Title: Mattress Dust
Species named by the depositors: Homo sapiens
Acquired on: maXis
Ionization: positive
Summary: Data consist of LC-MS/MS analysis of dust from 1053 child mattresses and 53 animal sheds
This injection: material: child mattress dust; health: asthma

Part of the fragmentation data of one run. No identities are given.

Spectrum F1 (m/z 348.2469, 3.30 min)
m/z: 109.100, 199.131, 200.134, 288.214, 289.220
height: 692, 10000, 803, 2910, 571

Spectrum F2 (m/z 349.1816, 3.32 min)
m/z: 109.102, 199.131, 200.134, 288.213, 289.216, 303.173, 349.181
height: 58, 1296, 249, 245, 78, 68, 10000

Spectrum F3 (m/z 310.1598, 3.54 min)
m/z: 119.050, 147.040, 175.038, 176.043, 190.059, 207.061, 208.067, 236.063, 251.088, 252.091
height: 968, 827, 2705, 612, 455, 2717, 482, 431, 10000, 1113

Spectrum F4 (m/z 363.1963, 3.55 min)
m/z: 362.237, 363.197
height: 1534, 10000

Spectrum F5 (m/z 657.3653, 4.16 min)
m/z: 657.365
height: 10000

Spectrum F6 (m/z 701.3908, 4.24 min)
m/z: 701.389
height: 10000

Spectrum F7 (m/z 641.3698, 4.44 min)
m/z: 641.368
height: 10000

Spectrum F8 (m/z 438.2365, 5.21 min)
m/z: 145.071, 266.126, 267.129, 268.124, 438.240
height: 665, 10000, 2474, 515, 1171

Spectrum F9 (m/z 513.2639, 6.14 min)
m/z: 183.102, 241.101, 295.148, 513.262
height: 594, 1278, 1321, 10000

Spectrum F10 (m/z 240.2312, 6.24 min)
m/z: 95.085, 109.101, 165.158, 183.173, 184.170, 240.229
height: 1176, 555, 606, 586, 611, 10000

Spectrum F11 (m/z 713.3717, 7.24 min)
m/z: 129.057, 183.101, 201.114, 369.152, 441.211, 442.205, 495.262, 641.309, 642.313, 713.371
height: 420, 453, 501, 859, 1515, 494, 1938, 895, 707, 10000

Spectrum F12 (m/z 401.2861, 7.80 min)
m/z: 296.292, 297.294, 401.286
height: 3652, 952, 10000

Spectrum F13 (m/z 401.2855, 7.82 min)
m/z: 296.292, 297.295, 399.175, 401.285
height: 8486, 2318, 348, 10000

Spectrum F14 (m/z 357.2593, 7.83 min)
m/z: 220.083, 282.272, 283.275, 296.293, 297.295, 355.164, 357.258
height: 400, 539, 362, 1205, 370, 323, 10000

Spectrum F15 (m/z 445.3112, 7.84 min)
m/z: 401.158, 443.199, 445.311
height: 346, 1415, 10000

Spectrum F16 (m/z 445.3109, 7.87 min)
m/z: 142.936, 199.130, 443.203, 445.312
height: 858, 446, 4912, 10000

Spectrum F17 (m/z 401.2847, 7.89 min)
m/z: 151.094, 296.291, 297.295, 298.297, 401.284
height: 467, 5532, 1722, 573, 10000

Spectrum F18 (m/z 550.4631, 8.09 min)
m/z: 133.086, 268.295, 451.361, 473.342, 474.344, 550.459
height: 530, 1004, 695, 10000, 2042, 768

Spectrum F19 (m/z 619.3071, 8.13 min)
m/z: 499.357, 500.361, 539.347, 619.308
height: 579, 374, 205, 10000

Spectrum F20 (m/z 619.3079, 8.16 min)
m/z: 133.086, 499.356, 539.349, 617.356, 619.307
height: 320, 734, 290, 270, 10000

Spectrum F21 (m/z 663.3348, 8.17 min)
m/z: 133.088, 543.386, 544.386, 563.403, 583.372, 661.399, 663.335
height: 137, 371, 318, 218, 172, 213, 10000

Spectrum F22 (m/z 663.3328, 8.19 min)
m/z: 543.380, 663.334
height: 624, 10000

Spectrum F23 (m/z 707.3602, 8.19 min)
m/z: 587.419, 607.423, 707.359
height: 334, 709, 10000

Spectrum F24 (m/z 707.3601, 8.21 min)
m/z: 605.427, 606.420, 607.417, 707.362
height: 489, 378, 618, 10000

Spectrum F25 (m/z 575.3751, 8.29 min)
m/z: 371.157, 575.376
height: 348, 10000

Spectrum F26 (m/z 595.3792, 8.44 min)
m/z: 595.378
height: 10000

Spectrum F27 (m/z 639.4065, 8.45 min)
m/z: 199.091, 639.405
height: 533, 10000

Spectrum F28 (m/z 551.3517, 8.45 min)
m/z: 465.237, 551.352
height: 320, 10000

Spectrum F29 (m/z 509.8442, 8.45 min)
m/z: 133.084, 144.077, 171.061, 377.208, 421.214, 507.326, 508.329
height: 553, 549, 432, 424, 876, 10000, 4692

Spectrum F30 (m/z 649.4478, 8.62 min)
m/z: 649.447
height: 10000

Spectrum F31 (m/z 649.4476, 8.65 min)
m/z: 649.448
height: 10000

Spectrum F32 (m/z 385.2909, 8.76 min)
m/z: 297.276, 298.278, 385.291
height: 1921, 361, 10000

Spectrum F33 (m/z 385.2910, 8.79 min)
m/z: 297.276, 298.278, 385.291
height: 1866, 467, 10000

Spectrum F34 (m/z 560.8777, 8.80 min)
m/z: 133.084, 144.075, 166.088, 177.112, 289.157, 333.184, 377.214
height: 9858, 10000, 4646, 7837, 5708, 5991, 4363

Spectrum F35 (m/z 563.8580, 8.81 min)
m/z: 144.075, 333.187, 561.396, 563.856
height: 970, 1278, 7069, 10000

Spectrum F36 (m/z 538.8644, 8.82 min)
m/z: 133.085, 144.075, 166.090, 177.110, 188.100, 215.127, 221.132, 283.260, 289.158, 333.187, 340.316, 375.204, 377.211
height: 5669, 7622, 5034, 6646, 4077, 2441, 4290, 7622, 3101, 4905, 10000, 2654, 2844

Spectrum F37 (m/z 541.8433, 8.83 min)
m/z: 133.085, 144.076, 166.090, 177.113, 215.125, 216.127, 283.260, 284.261, 333.184, 340.315, 341.314, 377.205, 541.843
height: 496, 585, 746, 653, 6422, 1157, 10000, 1948, 599, 1806, 563, 639, 8899

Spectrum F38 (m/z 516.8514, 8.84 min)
m/z: 117.089, 133.085, 144.077, 155.093, 166.090, 177.109, 187.130, 188.134, 221.140, 283.261, 284.261, 285.262, 333.186, 375.196, 377.213, 419.223, 514.444
height: 944, 4927, 2000, 815, 667, 2426, 5088, 833, 944, 10000, 2900, 1055, 1482, 870, 1951, 901, 1543

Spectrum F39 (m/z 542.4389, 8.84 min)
m/z: 215.125, 216.128, 283.259, 284.262, 542.440
height: 9277, 1152, 10000, 1716, 3069

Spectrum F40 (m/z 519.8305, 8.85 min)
m/z: 133.084, 134.092, 144.074, 162.988, 164.982, 177.110, 218.051, 359.208, 377.208, 399.277, 439.159, 517.367, 519.830
height: 1031, 370, 413, 500, 373, 590, 351, 556, 743, 389, 332, 2240, 10000

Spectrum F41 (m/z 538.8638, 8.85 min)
m/z: 215.126, 283.260
height: 7271, 10000

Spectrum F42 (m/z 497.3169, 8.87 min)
m/z: 133.084, 144.076, 166.085, 177.108, 188.105, 289.157, 333.185, 377.211, 481.257, 494.808, 497.316
height: 515, 662, 214, 336, 259, 220, 450, 338, 309, 322, 10000

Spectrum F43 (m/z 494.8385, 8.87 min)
m/z: 102.069, 124.079, 133.084, 144.075, 166.089, 177.109, 221.134, 289.159, 333.184, 375.200, 377.207, 399.275, 413.278, 427.205, 443.293, 463.246, 481.255
height: 2451, 2327, 10000, 6733, 1990, 7690, 1990, 2416, 5811, 2629, 3748, 2220, 1882, 4565, 2629, 1847, 2256

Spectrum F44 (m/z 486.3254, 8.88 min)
m/z: 133.085, 296.324, 333.185, 375.199, 427.208
height: 10000, 4661, 7090, 4263, 4583

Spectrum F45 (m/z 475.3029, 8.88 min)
m/z: 133.084, 144.073, 177.110, 333.185, 377.199, 472.295, 472.798, 473.292, 473.340, 475.302
height: 751, 561, 1119, 599, 485, 362, 564, 476, 1917, 10000

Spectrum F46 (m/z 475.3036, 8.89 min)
m/z: 133.087, 144.077, 166.087, 177.113, 188.100, 333.180, 377.215, 419.224, 421.237, 472.289, 473.341, 475.304
height: 530, 836, 323, 453, 303, 402, 646, 431, 308, 313, 1353, 10000

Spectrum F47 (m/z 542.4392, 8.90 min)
m/z: 215.125, 216.128, 283.260, 284.263, 542.437
height: 9692, 1381, 10000, 2505, 2854

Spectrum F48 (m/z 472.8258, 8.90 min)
m/z: 133.084, 134.092, 144.076, 166.086, 177.111, 188.102, 221.133, 289.157, 331.169, 333.188, 377.215, 399.268
height: 10000, 6543, 6890, 3257, 9912, 3977, 4583, 4150, 2998, 4841, 6743, 5967

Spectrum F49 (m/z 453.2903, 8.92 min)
m/z: 144.077, 166.089, 177.108, 289.157, 333.190, 377.211, 399.269, 453.290
height: 448, 581, 441, 427, 511, 455, 360, 10000

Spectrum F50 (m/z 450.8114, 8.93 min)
m/z: 133.087, 144.078, 177.110, 233.065, 333.189, 377.212, 437.241
height: 9511, 6521, 8230, 8780, 8411, 9450, 10000

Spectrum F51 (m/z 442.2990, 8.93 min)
m/z: 377.210
height: 10000

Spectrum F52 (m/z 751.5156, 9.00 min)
m/z: 751.516
height: 10000

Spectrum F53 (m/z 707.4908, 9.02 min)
m/z: 707.490
height: 10000

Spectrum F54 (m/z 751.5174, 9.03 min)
m/z: 751.514
height: 10000

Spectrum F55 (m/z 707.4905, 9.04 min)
m/z: 705.456, 707.490
height: 69, 10000

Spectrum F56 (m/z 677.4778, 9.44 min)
m/z: 677.478
height: 10000

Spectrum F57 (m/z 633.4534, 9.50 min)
m/z: 633.453
height: 10000

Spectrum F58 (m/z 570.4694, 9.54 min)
m/z: 125.096, 215.126, 216.128, 311.292, 312.294, 368.345, 570.470
height: 685, 8740, 793, 10000, 2255, 576, 3030

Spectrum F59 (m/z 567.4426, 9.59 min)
m/z: 215.126, 216.127, 311.291, 312.294
height: 7705, 676, 10000, 645

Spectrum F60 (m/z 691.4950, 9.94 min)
m/z: 650.413, 691.496
height: 172, 10000
